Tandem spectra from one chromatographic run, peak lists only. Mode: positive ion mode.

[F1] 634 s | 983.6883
226.9517 43
300.7980 31
306.8896 42
441.2986 100
442.3017 51
494.5552 64
494.5686 36
495.5704 51
672.4892 40
785.6761 31

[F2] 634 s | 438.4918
146.0304 93
178.0965 69
184.8902 97
186.2267 76
242.2883 95
300.9637 90
313.0634 86
315.1513 69
417.7679 79
422.3222 100

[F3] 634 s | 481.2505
161.1324 8
287.1599 5
338.3406 4
360.7180 5
431.2025 5
441.2972 100
442.2996 32
449.2278 5
478.7304 6
479.3779 5

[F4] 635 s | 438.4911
184.8846 44
214.2539 43
215.0463 49
227.1815 42
240.2601 43
371.1582 100
376.2810 59
377.0187 44
408.2852 54
435.3279 42

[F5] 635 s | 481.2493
155.1485 4
171.0078 5
185.1580 5
228.2852 5
372.9644 4
441.2975 100
442.3029 19
471.8183 4
479.2350 4
479.2656 4

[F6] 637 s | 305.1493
129.9978 30
154.8486 31
168.1775 30
221.1505 30
221.9829 38
235.9056 31
289.2948 32
303.1041 30
303.1440 100
303.3016 34

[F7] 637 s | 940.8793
158.9643 14
226.9478 22
240.2692 13
387.9161 11
430.9177 21
495.5789 13
520.5612 18
522.5928 100
523.6003 47
524.5976 21

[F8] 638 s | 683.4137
158.9621 56
226.9498 68
282.2801 79
297.1948 49
300.2850 76
401.2625 51
613.3320 64
624.3673 53
681.3709 78
681.4135 100

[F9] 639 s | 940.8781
226.9505 38
265.9571 17
430.9172 25
519.5555 13
520.5728 16
522.5956 100
523.6017 43
524.5938 25
803.4869 12
938.6149 17

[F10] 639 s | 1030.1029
226.9508 11
289.1225 10
441.3032 12
494.5650 100
495.5709 51
495.7966 9
496.5657 13
498.9117 9
589.3318 9
594.3138 8

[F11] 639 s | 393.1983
158.9975 49
180.9660 52
201.9218 51
307.2876 53
319.1462 51
327.1995 51
351.0436 49
354.3364 58
391.2050 100
391.3389 51

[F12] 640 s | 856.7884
226.9508 10
294.9421 5
362.9295 4
438.5049 47
439.5093 8
440.5114 4
441.2984 100
442.3022 30
494.5668 6
854.5898 6

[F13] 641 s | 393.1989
108.0817 58
149.0285 73
158.9624 90
167.0393 63
226.9560 58
280.9052 53
323.9821 74
368.3333 61
374.2196 70
391.2171 100

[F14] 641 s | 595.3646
184.8811 32
226.9471 35
393.1207 31
525.2829 44
525.3098 50
526.2744 47
553.4828 34
591.7610 31
592.4897 100
593.4924 90

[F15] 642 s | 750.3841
226.9469 3
265.9683 4
695.3448 5
709.3776 100
710.3828 45
711.3799 72
712.3788 24
713.3795 5
746.8348 3
747.8455 5

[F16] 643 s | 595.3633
155.0866 54
158.9645 77
198.9741 55
226.9483 52
243.1283 84
252.8760 52
461.4406 62
525.2950 100
593.3267 52
593.3760 84

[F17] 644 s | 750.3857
476.0821 3
693.3472 3
695.3434 3
709.3792 100
710.3825 52
711.3806 40
712.3796 15
713.3840 6
746.8541 4
747.8555 6

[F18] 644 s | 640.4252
96.0978 16
162.9133 15
231.0992 15
283.2639 42
330.2408 15
523.4153 14
574.5645 14
637.3439 18
638.6769 20
640.4345 100

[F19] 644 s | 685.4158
158.9646 13
199.0978 7
226.9515 27
234.0999 7
271.0821 15
274.9624 8
391.1967 8
410.4238 8
412.2482 7
683.4296 100

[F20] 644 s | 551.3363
226.9484 43
229.0965 44
254.1427 47
254.2855 46
463.8767 46
481.2597 100
492.5451 48
503.2516 43
543.3625 43
549.3434 43

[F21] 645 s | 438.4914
90.9765 42
228.1370 42
268.0764 38
270.3131 52
294.1873 36
298.9788 37
301.9109 37
315.1570 84
370.3182 43
371.1650 100

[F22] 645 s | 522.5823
177.1128 40
184.8887 55
231.0289 44
270.2870 44
270.3130 79
388.8533 52
455.2467 40
519.3475 45
519.5617 100
520.5654 71

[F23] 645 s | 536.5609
162.9390 45
226.9572 48
284.2997 100
362.9257 86
401.9374 68
439.2579 64
469.7857 54
529.3613 51
533.4904 46
534.8242 47

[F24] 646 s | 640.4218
133.1141 71
225.1230 62
226.9512 90
284.2717 68
311.2952 57
569.3079 77
593.3064 57
637.3659 89
637.9564 100
638.6807 71

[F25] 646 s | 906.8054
226.9530 38
362.9284 11
480.5443 8
494.5664 100
498.9048 9
566.8749 8
631.2576 9
702.8712 11
903.5648 16
904.5708 14

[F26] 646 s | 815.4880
151.0318 86
173.0757 100
214.1227 97
226.9543 91
265.9690 100
271.2399 88
301.1921 90
338.9454 86
746.5200 88
748.5123 98

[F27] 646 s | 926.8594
226.9520 15
311.2355 6
456.8448 5
494.5661 100
495.5699 44
496.5664 15
592.2643 6
756.4391 5
859.5286 6
922.0002 6

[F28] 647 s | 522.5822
142.9373 46
270.3149 60
271.3193 31
441.3000 100
455.3118 54
456.8306 28
503.3060 27
519.5634 96
519.8198 33
520.5672 84

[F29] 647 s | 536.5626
198.9776 40
265.9640 45
284.2929 78
301.1889 41
333.9519 89
397.8108 45
426.2053 43
533.3621 100
534.5222 64
534.5909 47

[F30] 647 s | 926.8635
226.9537 14
417.0434 4
434.2962 4
494.5652 100
495.5688 45
496.5708 18
509.3971 4
549.2557 4
587.4557 4
719.8567 5

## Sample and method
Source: Cyanobacteria
Mass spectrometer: maXis
Preparation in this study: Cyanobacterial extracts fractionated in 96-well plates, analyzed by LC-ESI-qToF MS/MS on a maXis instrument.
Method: LC-ESI-qToF MS/MS, maXis
Project: Cyanobacteria
Repository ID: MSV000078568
